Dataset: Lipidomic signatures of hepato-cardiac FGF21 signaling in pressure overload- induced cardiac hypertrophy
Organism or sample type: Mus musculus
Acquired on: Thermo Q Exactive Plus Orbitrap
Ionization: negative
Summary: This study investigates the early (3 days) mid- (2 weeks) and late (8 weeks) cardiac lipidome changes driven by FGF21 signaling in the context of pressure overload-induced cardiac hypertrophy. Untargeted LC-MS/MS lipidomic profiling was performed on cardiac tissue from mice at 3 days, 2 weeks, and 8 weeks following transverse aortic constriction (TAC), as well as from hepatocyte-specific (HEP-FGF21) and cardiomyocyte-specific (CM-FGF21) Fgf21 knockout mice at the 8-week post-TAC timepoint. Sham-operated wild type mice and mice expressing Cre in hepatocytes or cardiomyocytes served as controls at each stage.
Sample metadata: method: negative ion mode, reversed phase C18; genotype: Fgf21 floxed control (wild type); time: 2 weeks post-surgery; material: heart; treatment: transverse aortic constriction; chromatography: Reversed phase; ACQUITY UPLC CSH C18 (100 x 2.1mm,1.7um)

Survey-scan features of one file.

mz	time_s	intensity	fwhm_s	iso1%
603.0472	394	8.1e4	5	-
579.0641	394	7.8e4	12	-
287.0126	394	7.6e4	17	-
240.9904	394	7.5e4	20	-
281.0054	394	7.0e4	11	-
539.0348	394	6.9e4	22	-
236.9952	394	6.8e4	10	-
437.0232	395	1.3e5	16	-
487.0204	395	1.2e5	8	-
187.9771	395	1.2e5	12	-
262.9950	395	1.0e5	22	-
161.8927	395	7.4e4	17	-
271.0011	395	7.3e4	4	-
647.0523	395	7.1e4	10	-
162.9975	395	7.0e4	21	-
173.9249	396	1.7e5	18	-
323.0137	396	1.3e5	21	-
720.4978	396	1.2e5	11	41
778.5388	396	1.2e5	7	65
401.0060	396	1.1e5	21	-
387.0271	396	1.1e5	19	-
339.0086	396	9.4e4	24	-
579.0278	396	9.3e4	18	-
245.0038	396	8.7e4	4	-
483.0457	396	7.8e4	22	-
659.0355	396	7.0e4	21	-
252.9904	396	7.0e4	6	-
411.0269	396	6.4e4	11	-
234.9831	396	6.4e4	21	-
499.0211	396	6.3e4	20	-
156.8935	396	1.2e5	15	-
817.5588	396	1.0e5	11	-
194.9233	396	9.1e4	9	-
533.0426	396	9.1e4	22	-
289.0116	396	8.7e4	18	-
549.0379	396	8.6e4	21	-
485.0248	396	8.3e4	24	-
467.0144	396	7.8e4	20	-
284.9969	396	7.2e4	20	-
279.0064	396	6.9e4	20	-
671.0353	396	6.8e4	17	-
315.0277	396	6.7e4	13	-
335.0141	396	6.6e4	18	-
675.0467	396	6.3e4	15	-
689.0620	396	6.3e4	10	-
212.9972	397	1.1e5	14	-
333.0184	397	9.2e4	26	-
547.0576	397	8.2e4	13	-
591.0283	397	7.8e4	19	-
255.0260	397	7.5e4	16	-
409.0313	397	7.4e4	7	-
421.0126	397	6.7e4	23	-
607.0593	397	6.6e4	8	-
431.0326	397	6.5e4	14	-
340.8599	398	1.2e5	9	-
230.9881	398	9.3e4	14	-
433.0488	398	7.1e4	9	-
211.0010	398	6.3e4	9	-
347.0338	398	6.3e4	12	-
193.9257	398	2.9e5	25	-
816.5533	398	1.9e5	8	-
944.5639	398	1.1e5	10	55
265.0105	398	9.2e4	30	-
331.0028	398	7.9e4	14	-
315.0077	398	7.9e4	21	-
673.0322	398	6.9e4	9	-
295.0013	398	6.7e4	25	-
627.0462	398	6.5e4	12	-
816.5569	399	1.6e5	8	-
218.9879	399	1.3e5	24	-
291.0073	399	1.2e5	27	-
383.0155	399	1.1e5	21	-
308.9980	399	1.1e5	15	-
297.1627	399	1.0e5	13	-
319.0025	399	9.8e4	22	-
353.0246	399	9.8e4	18	-
866.5479	399	8.2e4	7	-
369.0363	399	7.9e4	24	-
301.0118	399	7.4e4	15	-
575.0529	399	7.3e4	16	-
380.9996	399	7.2e4	12	-
271.0209	399	6.8e4	12	-
269.0054	399	6.3e4	14	-
1025.5070	400	2.4e5	10	63
342.8556	400	1.5e5	12	-
209.0035	400	1.4e5	10	-
991.5568	400	1.0e5	11	-
321.0180	400	9.0e4	22	-
245.0038	400	8.9e4	2	-
176.9970	400	8.6e4	12	-
838.5610	400	7.9e4	21	56
185.0020	400	7.2e4	23	-
351.0454	400	7.1e4	12	-
563.0332	400	6.5e4	20	-
264.9910	400	6.3e4	5	-
581.0245	400	6.3e4	11	-
750.5089	400	1.7e5	8	46
1024.5078	400	1.2e5	12	-
571.0410	400	7.4e4	12	-
836.5814	400	7.3e4	5	-
